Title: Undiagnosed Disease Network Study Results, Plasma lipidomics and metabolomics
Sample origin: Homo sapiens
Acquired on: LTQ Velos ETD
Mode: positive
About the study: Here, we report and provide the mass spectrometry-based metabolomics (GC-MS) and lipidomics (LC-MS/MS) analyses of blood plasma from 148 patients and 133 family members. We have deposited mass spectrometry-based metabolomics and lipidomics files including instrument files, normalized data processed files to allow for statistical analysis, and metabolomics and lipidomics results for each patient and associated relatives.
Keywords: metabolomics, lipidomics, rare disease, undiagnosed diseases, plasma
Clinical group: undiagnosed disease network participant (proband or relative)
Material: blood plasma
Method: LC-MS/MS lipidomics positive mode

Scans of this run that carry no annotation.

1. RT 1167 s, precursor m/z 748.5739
           M/Z  abundance [%]
       184.017            100
       624.444             41
       185.004             30
       186.033             10
       623.518              7
       602.520              1

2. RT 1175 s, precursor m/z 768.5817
           M/Z  abundance [%]
       183.969            100
       184.950             23
       709.375             12
       527.267              8
       526.228              5
       185.957              4
       585.430              3
       481.303              2
       528.216              2
       480.381              1

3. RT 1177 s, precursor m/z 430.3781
           M/Z  abundance [%]
       165.043            100
       205.072             39
       164.047             29
       411.370             16
       166.001             15
       163.066             13
       401.348             13
       412.338              9
       219.111              8
       402.335              8
       387.295              7
       191.064              6
       175.067              4
       206.099              4
       149.129              4
       136.973              3
       177.103              3
       136.029              3
       233.105              3
       317.260              3
       220.157              3
       289.004              2

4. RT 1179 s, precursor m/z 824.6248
           M/Z  abundance [%]
       184.073            100
       198.089             32
       185.077             19
       824.623              7
       186.077              7
       125.001              6
       177.947              4
       753.656              3
       674.542              3
       657.627              3
       508.763              3
       436.485              3
       339.272              3
       612.872              3
       166.178              3
       496.203              3
       573.974              3
       270.143              3
       477.548              3

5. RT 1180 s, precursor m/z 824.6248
           M/Z  abundance [%]
       765.576            100
       766.593             60
       544.371             54
       792.544             30
       184.048             22
       641.596             16
       198.139             12
       682.869             11
       764.444             11
       504.506             11
       185.018              8
       670.681              8
       528.288              6
       495.287              6
       684.147              5
       742.549              5
       808.365              5
       697.570              4
       462.353              4
       506.396              4
       806.755              4
       772.578              3

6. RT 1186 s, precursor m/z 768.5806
           M/Z  abundance [%]
       184.019            100
       627.628             34
       185.034             25
       709.545             20
       186.039              9
       527.434              6
       585.550              5
       626.990              4
       528.409              4
       481.441              3
       526.560              3
       625.599              2
       708.693              2
       480.445              2
       587.674              2
       482.456              2
       563.573              1

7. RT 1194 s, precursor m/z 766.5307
           M/Z  abundance [%]
       625.519            100
       184.073             94
       706.486             32
       707.492             23
       146.982             19
       582.494              5
       560.513              4
       313.274              4
       583.500              3
       356.294              3
       561.518              3
       239.237              3
       705.486              3
        95.085              3
       387.289              3
       203.180              2
       279.268              2
       109.101              2
       526.330              1
       280.271              1
       119.086              1
       105.070              1

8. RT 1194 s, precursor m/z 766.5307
           M/Z  abundance [%]
       625.502            100
       706.450             33
       707.423             13
       705.658              4
       184.005              3

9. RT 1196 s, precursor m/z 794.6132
           M/Z  abundance [%]
       184.073            100
       146.982             12
       611.501             11
       589.520              5
       125.000              4
       735.495              3
       185.077              2
       612.506              2
       590.524              1

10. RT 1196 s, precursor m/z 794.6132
           M/Z  abundance [%]
       735.473            100
       184.039             44
       611.508             22
       184.985              1

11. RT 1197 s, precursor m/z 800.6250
           M/Z  abundance [%]
       183.973            100
       742.509             24
       184.945             24
       520.330             10
       741.432              9
       185.906              6
       676.431              5
       757.488              4
       768.504              4
       771.081              4
       416.215              3
       490.387              3
       782.604              3
       740.492              3
       665.098              2
       492.312              2
       502.358              2
       771.909              2
       756.542              2
       462.296              2
       617.496              2
       464.339              2

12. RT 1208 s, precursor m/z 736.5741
           M/Z  abundance [%]
       184.073            100
       185.077             26
       186.078             11
       125.000              4

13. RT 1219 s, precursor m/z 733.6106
           M/Z  abundance [%]
       184.042            100
       185.125             26
       715.538             14
       186.170              8

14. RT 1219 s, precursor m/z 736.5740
           M/Z  abundance [%]
       184.073            100
       185.077             26
       186.078             11
       125.000              3

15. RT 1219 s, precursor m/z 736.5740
           M/Z  abundance [%]
       184.012            100
       185.003             28
       186.015             11

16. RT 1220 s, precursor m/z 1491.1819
           M/Z  abundance [%]
       944.589            100
       760.535             96
       943.611             92
       761.542             84
       731.531             49
       732.577             49
       775.560              8
       774.537              8
       942.695              6
       746.703              4
       745.586              3
       885.548              3
       714.614              2
       713.595              2
       864.725              2
       915.660              2
       914.734              1
       863.717              1
      1432.971              1
       945.522              1

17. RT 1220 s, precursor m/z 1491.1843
           M/Z  abundance [%]
       943.543            100
       760.522             89
       731.519             55
       774.570              9
       713.511              3
       745.579              2
       863.682              2
       914.600              2
       944.238              2
       884.512              1

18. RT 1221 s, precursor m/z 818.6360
           M/Z  abundance [%]
       760.573            100
       677.586             37
       184.090             12
       759.817             10
       690.112              6
       526.378              3
       757.674              3
       635.647              3
       552.487              2
       503.418              2
       800.718              2
       504.358              2
       505.355              2
       479.469              1
       783.947              1
       415.323              1
       578.509              1

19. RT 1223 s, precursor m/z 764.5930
           M/Z  abundance [%]
       184.073            100
       186.078             47
       185.077             42
       187.081             10
       125.000              3
       188.083              2
       127.004              1
       504.345              1

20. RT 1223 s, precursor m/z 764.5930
           M/Z  abundance [%]
       184.002            100
       184.998             57
       186.015             51
       187.034             12
       636.969              7
       623.911              3
       735.547              3
       188.066              3
       478.353              2
       577.524              2
       504.290              2
       507.351              1

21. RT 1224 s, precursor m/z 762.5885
           M/Z  abundance [%]
       184.040            100
       185.018             30
       186.043             12
       497.396              1
       496.419              1

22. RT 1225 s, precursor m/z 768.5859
           M/Z  abundance [%]
       184.013            100
       627.578             42
       528.469             10
       480.334              3
       406.296              3
       709.461              2
       585.409              2
       184.928              2
       313.158              2
       584.798              1
       502.481              1
       708.771              1

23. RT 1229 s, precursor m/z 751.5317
           M/Z  abundance [%]
       390.375            100
       733.676             62
       391.350             55
       361.278             25
       627.600             23
       362.237             14
       388.296              5
       610.728              4
       365.356              3
       626.448              3
       605.817              2
       270.172              2
       197.018              1

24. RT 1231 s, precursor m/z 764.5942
           M/Z  abundance [%]
       184.073            100
       186.078             46
       185.077             45
       187.081             11
       125.000              5
       127.004              1
       188.083              1

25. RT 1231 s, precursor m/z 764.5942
           M/Z  abundance [%]
       183.993            100
       185.967             56
       184.977             52
       186.930             12
       705.451              4
       499.351              3
       188.056              2
       623.457              2
       386.272              2
       476.854              1
       505.192              1
       491.261              1

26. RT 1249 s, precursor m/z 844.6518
           M/Z  abundance [%]
       786.645            100
       659.593             30
       785.422             14
       184.089              2
       784.397              1

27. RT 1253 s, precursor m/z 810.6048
           M/Z  abundance [%]
       750.464            100
       751.460             84
       626.469             23
       184.008             21
       749.617             13
       627.543             11
       625.620              5
       792.614              2
       184.964              1
       525.196              1

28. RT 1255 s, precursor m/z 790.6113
           M/Z  abundance [%]
       184.073            100
       185.077             42
       186.078             41
       187.081              9
       125.000              4
       649.519              3
       164.008              1
       188.082              1
       127.004              1

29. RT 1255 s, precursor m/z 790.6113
           M/Z  abundance [%]
       183.993            100
       184.957             41
       185.992             35
       649.514             16
       747.363             15
       186.972              7
       527.347              1
       188.010              1
       667.482              1

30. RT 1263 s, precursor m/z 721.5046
           M/Z  abundance [%]
       184.050            100
       691.708             29
       580.438             28
       184.887             24
       596.452             17
       704.523             15
       661.552             12
       435.272             12
       703.519             10
       663.449              9
       597.439              9
       578.716              8
       623.099              8
       558.959              8
       434.264              8
       679.372              6
       315.166              6
       674.359              6
       665.035              6
       658.634              5
       446.548              5
       329.280              5

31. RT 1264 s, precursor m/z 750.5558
           M/Z  abundance [%]
       184.073            100
       185.077             23
       146.982             14
       186.077              7
       626.520              5
       604.538              5
       387.290              3
       124.999              3
       603.541              3
       625.519              2
       551.334              2
       361.271              1
       607.382              1

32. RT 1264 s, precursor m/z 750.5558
           M/Z  abundance [%]
       626.463            100
       183.995             90
       625.509             79
       364.210             24
       185.089             20
       390.274             20
       663.375             16
       387.222             10
       603.459              9
       609.428              8
       732.338              6
       185.929              6
       707.479              5
       361.236              5
       706.444              4
       604.542              3
       651.493              3
       392.243              2
       496.277              2
       607.364              2
       652.576              2
       733.559              2

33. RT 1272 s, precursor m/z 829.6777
           M/Z  abundance [%]
       811.542            100
       183.961             70
       573.339             11
       812.150              2
       628.489              2
       752.438              1
       770.357              1

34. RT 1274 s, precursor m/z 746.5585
           M/Z  abundance [%]
       605.465            100
       183.991             79
       604.517             15
       184.993             13
       603.511              9
       728.579              6
       186.007              2
       505.447              2
       727.477              1
       506.393              1

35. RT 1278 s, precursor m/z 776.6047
           M/Z  abundance [%]
       184.012            100
       185.008             24
       652.490             17
       651.488              8
       186.023              7
       392.260              1

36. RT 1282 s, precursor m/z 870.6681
           M/Z  abundance [%]
       812.675            100
       811.580             13
       810.597              5
       184.060              5
       687.635              3
       786.660              2
       685.660              2
       838.665              2
       550.600              2
       310.057              2
       852.104              2
       462.313              2
       490.228              2
       788.561              2
       824.718              2
       528.342              1

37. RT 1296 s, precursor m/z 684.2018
           M/Z  abundance [%]
       429.089            100
       355.070             92
       341.018             88
       359.029             66
       221.085             47
       225.043             23
       149.045             19
       281.052             17
       400.985             14
       239.095             14
       299.062             11
       285.010              9
       475.004              9
       295.103              8
       489.056              7
       207.033              7
       147.066              6
       223.064              6
       267.000              5
       418.995              5
       415.037              4
       167.056              2

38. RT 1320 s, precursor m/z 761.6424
           M/Z  abundance [%]
       184.050            100
       185.018             31
       743.734             18
       186.027             11
       742.997              3

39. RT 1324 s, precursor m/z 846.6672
           M/Z  abundance [%]
       788.609            100
       787.544             18
       661.684             11
       705.063              3
       705.789              3
       817.225              2
       184.142              2
       663.626              1

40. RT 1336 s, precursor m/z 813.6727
           M/Z  abundance [%]
       184.006            100
       185.014             24
       795.585             21
       794.586              8
       186.036              7
       753.462              1

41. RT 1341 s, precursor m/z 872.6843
           M/Z  abundance [%]
       814.576            100
       813.543             76
       183.990             50
       690.547             25
       550.350             17
       689.600             11
       687.669             10
       833.815              8
       309.283              8
       812.694              7
       854.720              7
       836.611              7
       562.448              4
       842.205              4
       790.514              4
       853.625              4
       826.722              3
       834.673              3
       840.902              2
       829.646              2
       825.713              2
       796.636              2

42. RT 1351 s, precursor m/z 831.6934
           M/Z  abundance [%]
       184.006            100
       813.693              9
       772.637              1
       184.862              1

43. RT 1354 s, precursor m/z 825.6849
           M/Z  abundance [%]
       183.972            100
       807.574             18
       766.452             15
       765.391             10
       184.989              4
       795.305              3
       642.545              3
       796.229              2
       641.481              1

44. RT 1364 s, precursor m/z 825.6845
           M/Z  abundance [%]
       183.978            100
       807.608             24
       766.483             14
       765.483              7
       642.472              3
       796.300              3
       185.009              2

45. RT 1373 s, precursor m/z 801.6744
           M/Z  abundance [%]
       184.001            100
       184.973             20
       783.591             14
       782.572              9
       185.990              3

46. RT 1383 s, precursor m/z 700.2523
           M/Z  abundance [%]
       221.084            100
       225.043             62
       149.045             62
       281.051             34
       223.081             34
       239.095             31
       222.085             28
       299.062             23
       295.103             21
       227.039             21
       207.032             20
       283.048             20
       147.066             19
       301.060             16
       226.043             15
       282.052             13
       297.100             13
       241.092             11
       300.062              9
       167.055              9
       151.042              9
       240.096              9

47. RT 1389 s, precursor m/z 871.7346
           M/Z  abundance [%]
       184.073            100
       268.131             19
       688.536             13
       104.107              8
       866.278              8
       185.076              6
       176.842              6
       668.280              6
       840.594              6
       865.575              6
       118.122              5
       139.109              5
       761.297              5

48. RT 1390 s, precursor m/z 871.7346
           M/Z  abundance [%]
       688.465            100
       787.410             65
       268.032             58
       813.542             48
       853.665             42
       812.328             40
       184.089             20
       689.547             17
       633.386             11
       788.436             10
       527.881             10
       852.942              9
       825.656              9
       632.332              7
       643.667              7
       838.727              6
       269.153              6
       830.154              6
       741.834              5
       789.803              5
       841.514              5
       835.808              5

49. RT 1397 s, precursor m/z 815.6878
           M/Z  abundance [%]
       184.037            100
       797.646             30
       185.026             29
       186.029              8

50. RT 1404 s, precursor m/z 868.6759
           M/Z  abundance [%]
       184.024            100
       792.621             24
       810.644             12
       809.727              4
       808.149              4
       606.514              4
       630.689              4
       184.863              3
       850.815              3
       502.356              2
       849.852              2
       588.563              1
       808.845              1
       648.581              1
       685.656              1
       837.720              1

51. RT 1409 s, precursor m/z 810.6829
           M/Z  abundance [%]
       184.073            100
       627.587             87
       626.583             48
       751.581             44
       750.578             20
       146.982             16
       185.077              5
       810.672              5
       278.283              4
       125.000              3
       104.107              2
       605.609              2
       279.287              2
       264.270              1
       669.579              1
       586.587              1
       604.593              1
       652.587              1

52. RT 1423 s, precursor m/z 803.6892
           M/Z  abundance [%]
       183.965            100
       184.971             18
       784.613             13
       785.596             11
       185.948              4

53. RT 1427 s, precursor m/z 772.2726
           M/Z  abundance [%]
       221.084            100
       225.043             58
       149.045             43
       281.051             40
       239.095             32
       299.062             26
       295.103             25
       207.032             19
       147.066             14
       355.070             12
       369.122             11
       167.056              6
       209.012              4
       184.073              4
       313.113              2
       341.018              2
       285.010              2
       359.029              2
       227.023              1
       266.998              1

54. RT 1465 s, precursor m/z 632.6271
           M/Z  abundance [%]
       613.540            100
       614.522             76
       264.198             64
       265.176             54
       601.568             14
       266.180             11
       602.540             11
       282.197              8
       283.200              6
       367.281              3
       409.312              3
       368.308              2
       366.326              2
       252.150              2
       284.200              2
       253.180              1
       408.358              1

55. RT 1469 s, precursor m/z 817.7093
           M/Z  abundance [%]
       184.037            100
       799.727             14
       184.936              6
       561.456              3
       758.656              2
       535.425              2
       186.080              2
       798.716              1
       800.694              1

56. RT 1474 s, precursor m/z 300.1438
           M/Z  abundance [%]
       282.122            100
       283.220             96
       240.282             37
       194.058             16
       264.134             16
       186.100             14
       212.178             13
       206.240             11
       146.143              9
       200.141              8
       101.113              7
       168.158              7
        88.073              6
       242.112              6
       157.032              5
       258.227              4
       211.269              3
        99.104              3
       135.109              2
       237.980              2
       105.111              2

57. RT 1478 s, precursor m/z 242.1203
           M/Z  abundance [%]
       181.975            100
       224.241             35
       225.231             17
       200.020             17
       181.078             12
       182.959             12
       169.098             11
        98.001              6
       196.096              6
       121.076              5
       198.997              5
        95.034              5
       223.199              4
       113.066              4
       139.979              4
       206.180              4
       156.177              3
       170.104              3
       212.186              3
       178.061              3
       164.003              3
       155.152              2

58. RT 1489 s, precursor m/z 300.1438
           M/Z  abundance [%]
       283.335            100
       282.050             65
       217.020             37
       258.176             25
       205.169             23
       177.941             23
       102.100             16
       242.187             14
       208.127             12
       141.016             12
       179.081             11
       183.146             11
       240.045             10
        96.071              9
       197.180              8
        97.129              8
       198.997              8
       170.126              6
       241.188              6
       161.119              6
       209.034              5
       182.105              3

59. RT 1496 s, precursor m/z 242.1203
           M/Z  abundance [%]
       181.992            100
       224.178             76
       225.199             19
       169.110             16
       200.066             15
       166.207              9
       206.178              8
       171.992              8
       182.987              8
       123.106              7
       207.204              6
       128.147              6
       170.121              5
       223.168              5
       194.005              5
        98.106              5
       164.845              5
       137.116              5
       109.048              4
       201.214              4
       197.117              3
       184.198              3

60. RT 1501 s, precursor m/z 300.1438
           M/Z  abundance [%]
       282.123            100
       283.180             56
       254.320             52
       212.153             35
       240.031             20
       263.971             19
       244.925             19
       127.112             15
       170.095             15
       201.153             14
       241.032             12
       168.084             12
       198.865             11
       122.970             11
       249.055             11
       226.100              9
       213.051              9
       125.980              9
       189.155              8
       204.913              8
       164.073              7
       269.094              7

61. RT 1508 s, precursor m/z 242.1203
           M/Z  abundance [%]
       182.008            100
       224.053             49
       225.154             23
       183.043             16
       199.975             13
       183.991             12
       223.109              9
       168.958              7
       206.170              7
       214.148              5
       207.167              5
       195.115              5
       196.225              4
       136.993              3
       168.099              3
       178.093              3
       186.136              3
       139.908              3
       109.103              3
       194.169              2
       164.068              2
       128.120              2

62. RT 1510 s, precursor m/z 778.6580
           M/Z  abundance [%]
       743.532            100
       761.596             18
       760.735             11
       654.679              8
       731.529              6
       742.419              4
       759.890              1
       762.636              1
       763.469              1

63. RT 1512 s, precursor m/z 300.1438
           M/Z  abundance [%]
       283.042            100
       254.030             23
       237.164             21
       258.190             18
       239.954             14
       183.932             13
       247.095             13
       193.929             13
        96.013             10
       260.009              8
       259.080              7
       245.093              7
        84.996              7
       153.874              6
       125.103              6
       128.133              5
       168.054              3
       269.167              3
       169.136              3
